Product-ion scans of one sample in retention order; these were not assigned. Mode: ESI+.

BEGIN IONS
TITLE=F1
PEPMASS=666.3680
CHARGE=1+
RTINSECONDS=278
69.035 4
83.050 9
92.022 4
147.117 2
184.073 22
433.154 16
565.247 15
566.251 2
621.310 100
622.316 14
END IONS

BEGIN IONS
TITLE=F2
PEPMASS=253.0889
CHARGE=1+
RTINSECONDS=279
59.061 100
95.086 4
108.927 34
116.968 55
126.937 6
132.963 9
150.956 3
168.984 23
195.036 45
211.031 2
END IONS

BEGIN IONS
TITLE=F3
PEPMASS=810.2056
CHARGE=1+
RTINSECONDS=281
92.021 3
133.065 3
177.091 4
184.073 7
498.148 11
557.163 37
558.167 5
616.176 100
617.180 15
810.196 5
END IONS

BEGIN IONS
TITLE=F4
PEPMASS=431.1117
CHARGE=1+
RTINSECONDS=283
60.082 3
69.071 3
92.022 4
116.968 93
132.973 3
134.978 5
152.989 4
195.036 100
230.772 3
237.083 94
END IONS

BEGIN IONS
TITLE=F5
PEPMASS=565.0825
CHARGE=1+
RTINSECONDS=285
89.060 10
116.968 60
118.984 4
133.086 5
195.036 100
268.950 6
310.997 6
329.007 10
371.054 65
372.056 4
END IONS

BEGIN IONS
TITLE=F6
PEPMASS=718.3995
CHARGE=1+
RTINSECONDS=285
60.082 3
86.097 13
104.107 2
125.000 7
184.073 100
185.077 2
506.360 1
524.371 23
525.375 3
END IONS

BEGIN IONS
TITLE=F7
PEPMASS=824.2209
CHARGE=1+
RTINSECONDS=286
70.022 4
184.073 3
498.150 15
499.156 3
557.164 19
571.180 19
629.197 3
630.192 100
631.194 12
824.225 4
END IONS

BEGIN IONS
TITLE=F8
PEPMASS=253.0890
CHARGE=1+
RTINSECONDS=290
59.061 100
81.071 4
92.020 7
108.927 32
116.968 49
126.937 5
132.963 9
150.956 4
168.984 21
195.036 44
END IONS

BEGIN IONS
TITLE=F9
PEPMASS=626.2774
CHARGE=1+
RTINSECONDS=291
73.029 5
89.060 2
116.968 1
195.035 3
217.018 100
218.020 5
238.999 9
396.272 13
432.248 27
432.302 2
END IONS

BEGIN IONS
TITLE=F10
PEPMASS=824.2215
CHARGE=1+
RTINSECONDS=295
70.022 4
92.023 7
184.073 11
498.148 14
557.165 20
558.163 5
571.178 18
630.192 100
631.197 19
824.222 6
END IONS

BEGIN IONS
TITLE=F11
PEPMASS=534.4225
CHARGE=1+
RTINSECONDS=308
104.107 2
116.968 86
134.978 8
152.989 4
195.036 87
196.039 2
237.083 100
238.086 4
298.346 39
299.350 4
END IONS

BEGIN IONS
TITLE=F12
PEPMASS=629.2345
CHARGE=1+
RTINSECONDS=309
73.029 7
89.060 4
116.968 3
299.139 7
331.062 3
331.102 100
332.106 9
343.102 36
557.159 3
629.235 36
END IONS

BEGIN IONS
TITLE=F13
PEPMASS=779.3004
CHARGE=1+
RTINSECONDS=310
92.020 3
116.968 17
195.036 26
271.144 6
298.346 8
299.104 2
299.139 100
300.142 6
463.154 3
585.269 2
END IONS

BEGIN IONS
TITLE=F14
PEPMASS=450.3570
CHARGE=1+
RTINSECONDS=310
57.071 3
59.061 15
60.082 100
67.055 4
71.086 8
73.029 2
89.060 3
92.022 11
149.023 25
167.034 2
END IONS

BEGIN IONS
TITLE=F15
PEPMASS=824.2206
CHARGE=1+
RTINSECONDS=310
70.022 3
184.074 3
331.102 3
498.150 17
499.153 3
557.160 21
571.179 14
630.192 100
631.199 15
824.216 4
END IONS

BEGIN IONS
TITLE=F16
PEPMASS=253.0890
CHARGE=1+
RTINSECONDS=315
59.061 100
92.020 3
108.927 28
116.968 45
126.937 6
132.963 9
150.956 2
168.984 21
193.003 2
195.036 44
END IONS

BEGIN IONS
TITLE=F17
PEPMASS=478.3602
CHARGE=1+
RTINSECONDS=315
59.061 3
60.081 2
71.086 2
88.076 2
116.968 68
152.989 2
195.036 100
196.039 2
237.163 2
284.331 26
END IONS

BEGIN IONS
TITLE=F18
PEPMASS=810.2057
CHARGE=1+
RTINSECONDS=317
184.073 20
336.218 3
340.266 2
383.714 3
498.149 13
557.162 40
616.176 100
617.177 12
745.813 2
810.201 4
END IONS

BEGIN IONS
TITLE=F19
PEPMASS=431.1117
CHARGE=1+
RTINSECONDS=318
59.061 3
60.082 5
67.055 4
92.020 12
95.086 3
116.968 94
134.978 4
195.036 100
237.083 86
412.439 4
END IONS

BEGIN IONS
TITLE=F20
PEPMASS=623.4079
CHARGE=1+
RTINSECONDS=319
86.097 3
90.072 3
92.022 7
184.073 12
270.314 3
272.039 3
520.583 3
565.363 16
595.783 3
623.407 100
END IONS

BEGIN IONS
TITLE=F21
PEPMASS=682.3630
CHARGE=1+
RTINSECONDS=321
57.071 7
83.050 12
92.022 5
147.116 8
184.073 9
449.148 16
581.244 11
637.305 100
638.311 11
682.361 6
END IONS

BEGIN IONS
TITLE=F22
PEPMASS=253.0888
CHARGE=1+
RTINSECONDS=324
59.061 100
108.927 31
116.968 46
126.937 5
132.963 8
150.956 5
168.984 20
193.003 2
195.036 46
211.031 2
END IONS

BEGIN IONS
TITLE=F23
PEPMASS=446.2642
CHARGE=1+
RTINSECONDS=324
59.061 25
60.056 6
60.082 100
61.085 5
81.070 6
95.086 5
149.023 24
410.287 80
411.289 7
446.263 70
END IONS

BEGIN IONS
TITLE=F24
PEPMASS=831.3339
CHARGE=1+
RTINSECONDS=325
86.097 1
116.968 69
134.978 1
152.989 2
184.073 12
195.036 100
196.040 3
END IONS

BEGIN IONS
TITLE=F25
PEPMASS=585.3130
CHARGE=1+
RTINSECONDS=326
73.029 2
89.060 2
109.101 2
116.968 64
119.085 2
195.036 100
196.039 3
271.144 2
299.139 66
300.142 5
END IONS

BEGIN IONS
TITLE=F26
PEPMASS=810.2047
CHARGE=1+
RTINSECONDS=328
184.073 19
233.971 4
498.149 11
557.164 44
558.168 6
565.348 3
615.444 3
616.177 100
617.179 13
810.209 4
END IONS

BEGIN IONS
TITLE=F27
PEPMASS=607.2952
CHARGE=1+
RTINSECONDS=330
59.061 4
89.060 13
92.022 5
116.968 5
133.086 3
195.036 4
217.018 100
218.021 5
413.266 54
414.268 4
END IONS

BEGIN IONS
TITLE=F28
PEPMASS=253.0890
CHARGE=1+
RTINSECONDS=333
59.061 100
92.019 2
108.927 31
116.968 48
126.937 5
132.963 7
150.956 4
168.984 17
193.003 3
195.036 38
END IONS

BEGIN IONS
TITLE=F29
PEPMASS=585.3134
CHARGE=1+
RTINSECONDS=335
73.029 2
89.060 2
116.968 63
134.978 3
195.036 100
196.040 2
217.018 1
299.138 11
END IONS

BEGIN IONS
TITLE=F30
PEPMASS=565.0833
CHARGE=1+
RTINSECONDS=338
89.060 7
116.968 58
118.984 4
159.015 4
195.036 100
268.949 6
310.996 6
329.007 10
371.054 68
372.056 4
END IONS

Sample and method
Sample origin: Homo sapiens
Mass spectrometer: Q-Exactive MS
Study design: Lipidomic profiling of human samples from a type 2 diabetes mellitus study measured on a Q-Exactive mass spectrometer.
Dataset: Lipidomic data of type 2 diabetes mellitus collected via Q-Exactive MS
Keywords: metabolomics
Accession: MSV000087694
